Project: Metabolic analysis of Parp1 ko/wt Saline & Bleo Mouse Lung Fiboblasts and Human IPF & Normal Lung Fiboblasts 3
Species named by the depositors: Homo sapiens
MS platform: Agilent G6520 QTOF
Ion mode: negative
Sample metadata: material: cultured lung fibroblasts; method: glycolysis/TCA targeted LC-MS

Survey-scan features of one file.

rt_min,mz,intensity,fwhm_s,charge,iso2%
0.16,235.179,9.4e2,27,-,-
0.21,960.982,6.2e2,14,-,-
0.23,380.992,4.8e2,6,-,-
0.28,387.017,1.0e3,13,-,-
0.28,989.012,8.6e2,11,1,-
0.28,137.035,7.8e2,8,-,-
0.28,910.004,7.4e2,6,-,-
0.28,729.990,6.9e2,4,-,-
0.28,311.171,6.8e2,11,-,-
0.28,1006.976,6.1e2,25,-,-
0.28,867.994,5.2e2,7,-,-
0.28,924.042,5.1e2,9,-,-
0.28,727.539,5.1e2,13,-,-
0.28,593.003,4.8e2,8,-,-
0.28,1031.986,4.8e2,17,-,-
0.30,1092.138,9.8e2,5,-,-
0.30,1020.025,8.8e2,6,-,-
0.30,707.993,8.5e2,19,-,-
0.30,197.058,8.2e2,14,-,-
0.30,984.996,7.7e2,18,-,-
0.30,223.019,7.6e2,10,-,-
0.30,582.963,6.7e2,10,-,-
0.30,429.006,6.0e2,13,-,-
0.30,234.002,5.6e2,9,-,-
0.30,866.001,5.4e2,16,-,-
0.31,121.035,1.0e3,15,-,-
0.38,253.214,1.0e3,7,-,-
0.38,298.998,7.4e2,13,-,-
0.38,136.935,4.9e2,19,-,-
0.38,271.158,4.7e2,5,-,-
0.40,120.137,6.7e2,17,-,-
0.40,994.037,6.7e2,6,-,-
0.40,960.995,6.4e2,8,-,-
0.40,727.546,5.6e2,41,-,-
0.40,924.054,5.4e2,9,-,-
0.40,1036.058,5.4e2,6,-,-
0.40,1010.020,5.2e2,11,-,-
0.40,694.961,4.9e2,14,-,-
0.40,1015.993,4.7e2,16,-,-
0.41,330.917,9.6e2,15,-,-
